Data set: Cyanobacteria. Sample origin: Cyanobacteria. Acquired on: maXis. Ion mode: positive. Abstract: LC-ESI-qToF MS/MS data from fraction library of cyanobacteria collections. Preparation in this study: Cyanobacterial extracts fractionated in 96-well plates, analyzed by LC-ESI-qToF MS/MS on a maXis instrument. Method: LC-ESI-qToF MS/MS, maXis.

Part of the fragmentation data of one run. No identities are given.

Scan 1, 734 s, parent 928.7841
#MZ,RelativeIntensity
277.216,27
309.280,100
310.281,56
466.542,25
497.313,31
708.014,24
725.518,73
726.523,42
727.521,29
747.498,24
863.612,26
883.474,26
925.546,26
926.607,26

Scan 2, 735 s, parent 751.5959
#MZ,RelativeIntensity
226.955,46
447.293,20
466.527,23
469.271,26
495.288,90
496.290,23
497.307,35
709.379,100
710.387,41
711.377,53
747.856,23
748.855,20
749.509,18
749.620,19

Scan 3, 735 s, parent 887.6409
#MZ,RelativeIntensity
226.954,50
531.238,29
549.244,47
559.239,57
591.259,97
592.264,35
601.393,31
609.266,87
610.274,41
611.268,34
751.531,100
752.530,73
883.701,30
884.682,35

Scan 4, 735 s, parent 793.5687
#MZ,RelativeIntensity
217.074,11
226.949,27
423.188,11
469.279,12
497.307,21
564.461,12
660.789,12
725.513,100
726.520,39
727.529,13
747.492,14
756.524,14
757.025,13
782.292,12

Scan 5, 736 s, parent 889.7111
#MZ,RelativeIntensity
226.948,12
477.222,10
495.293,13
531.242,13
549.240,12
559.237,13
591.255,47
592.265,35
609.273,28
751.535,100
751.673,10
752.536,60
753.542,27
887.567,47

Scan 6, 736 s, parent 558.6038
#MZ,RelativeIntensity
135.001,68
158.963,100
226.949,71
283.158,83
355.199,84
370.312,73
450.514,70
465.323,100
491.028,81
498.740,70
526.846,78
555.382,98
556.558,71
556.890,75

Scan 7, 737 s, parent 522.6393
#MZ,RelativeIntensity
214.225,29
226.953,28
270.272,40
270.314,88
276.001,28
317.909,30
326.348,34
354.277,30
385.186,31
488.325,34
489.310,41
492.546,53
520.475,29
520.576,100

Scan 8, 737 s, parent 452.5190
#MZ,RelativeIntensity
149.021,47
153.095,56
200.197,30
228.234,36
229.240,75
239.149,51
243.281,46
256.268,100
257.266,43
371.165,50
382.297,38
387.149,49
449.269,36
449.847,38

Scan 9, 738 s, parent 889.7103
#MZ,RelativeIntensity
309.275,10
531.241,10
548.232,12
549.252,13
559.232,17
591.257,35
592.262,15
609.269,16
610.270,18
751.531,100
752.539,56
753.544,22
886.698,13
887.570,43

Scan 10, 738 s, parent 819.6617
#MZ,RelativeIntensity
216.993,4
226.951,6
405.295,6
495.294,15
496.298,5
497.303,14
535.316,5
686.436,5
751.532,100
752.101,5
752.537,48
753.538,28
817.509,4
817.684,4

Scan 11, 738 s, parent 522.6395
#MZ,RelativeIntensity
124.054,57
158.963,82
182.899,46
216.925,60
226.953,95
228.100,46
255.304,58
270.319,65
421.259,48
465.511,49
518.390,48
519.836,100
520.349,47
520.583,92

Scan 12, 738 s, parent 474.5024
#MZ,RelativeIntensity
90.859,71
200.945,81
226.953,35
270.977,100
403.288,54
404.924,60
471.324,46
472.338,51
472.389,87
472.497,54

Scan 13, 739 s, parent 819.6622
#MZ,RelativeIntensity
226.952,10
281.129,4
430.909,5
495.288,8
497.307,7
565.267,4
751.532,100
751.632,5
752.533,57
753.546,14
754.546,7
773.519,5
816.639,6
817.507,5

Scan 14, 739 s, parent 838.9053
#MZ,RelativeIntensity
158.962,14
226.951,100
362.927,27
430.914,48
566.893,43
581.244,13
583.247,24
634.873,28
702.859,13
704.439,10
704.611,15
705.600,13
770.837,17
836.602,11

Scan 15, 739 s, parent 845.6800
#MZ,RelativeIntensity
198.969,65
226.953,74
239.155,51
279.083,61
394.300,52
457.220,50
497.309,50
543.403,50
733.493,50
777.545,89
813.050,54
842.798,70
843.501,50
843.700,100

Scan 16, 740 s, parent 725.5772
#MZ,RelativeIntensity
123.100,7
226.950,10
406.295,7
415.268,7
497.307,8
519.078,7
658.586,9
681.450,7
685.434,100
686.432,28
687.446,9
688.452,8
723.614,7
724.035,7

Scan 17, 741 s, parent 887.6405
#MZ,RelativeIntensity
158.965,19
226.953,29
531.238,24
532.246,19
559.227,27
591.257,100
592.262,42
609.270,46
610.274,19
611.272,18
751.530,48
752.535,27
884.679,17
885.625,16

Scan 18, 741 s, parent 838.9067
#MZ,RelativeIntensity
158.965,27
226.951,100
227.959,18
294.927,13
309.283,24
362.925,14
430.914,41
498.899,14
566.887,36
583.245,24
634.869,20
702.866,20
770.838,14
836.594,18

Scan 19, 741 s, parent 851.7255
#MZ,RelativeIntensity
124.937,37
226.954,68
261.258,34
498.287,34
515.896,35
543.382,69
566.891,43
593.356,38
803.388,33
815.049,36
847.620,83
847.727,35
848.622,100
849.629,97

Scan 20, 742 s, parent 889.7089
#MZ,RelativeIntensity
226.950,39
531.240,50
532.243,37
549.254,34
560.246,22
591.260,100
592.263,64
609.276,40
610.281,49
751.530,24
752.528,23
869.553,32
885.482,22
887.560,91

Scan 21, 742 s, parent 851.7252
#MZ,RelativeIntensity
96.950,19
158.965,15
226.952,62
254.158,14
315.272,16
362.926,21
379.925,13
428.417,17
498.892,19
543.381,29
582.957,13
847.620,100
848.610,42
849.619,27

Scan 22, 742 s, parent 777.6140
#MZ,RelativeIntensity
95.084,6
123.114,6
173.125,6
226.949,8
243.943,6
337.273,6
482.348,6
497.311,22
498.308,7
521.306,17
773.522,9
774.876,21
775.568,100
775.880,11

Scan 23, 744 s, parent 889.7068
#MZ,RelativeIntensity
226.953,20
430.914,17
503.258,16
531.240,31
559.228,29
560.230,33
591.260,100
592.264,21
608.252,29
609.270,36
751.540,31
752.534,19
886.683,16
887.566,71

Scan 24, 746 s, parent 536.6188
#MZ,RelativeIntensity
158.969,39
213.106,40
218.923,43
270.314,38
272.128,43
284.296,100
285.299,71
320.850,36
453.782,36
532.870,37
533.830,37
534.387,41
534.586,39
534.900,67

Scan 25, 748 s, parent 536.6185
#MZ,RelativeIntensity
226.953,62
265.894,33
269.296,42
270.332,34
282.312,34
284.294,100
285.295,38
453.783,34
479.297,37
533.536,68
533.839,63
534.323,43
534.493,37
534.677,37

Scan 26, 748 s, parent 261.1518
#MZ,RelativeIntensity
133.915,45
160.982,39
180.987,100
188.980,43
234.111,44
259.022,46
259.115,45
259.140,41

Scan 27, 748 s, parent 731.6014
#MZ,RelativeIntensity
127.066,29
158.960,38
226.951,73
235.120,27
361.267,27
393.294,27
430.914,100
515.888,25
591.535,32
686.428,43
711.445,30
727.828,27
728.017,49
728.517,75

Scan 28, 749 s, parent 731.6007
#MZ,RelativeIntensity
158.961,48
200.985,26
226.950,100
230.925,23
252.878,20
362.923,32
430.911,50
479.293,21
498.904,22
566.876,21
687.438,27
701.497,23
728.497,25
728.989,27
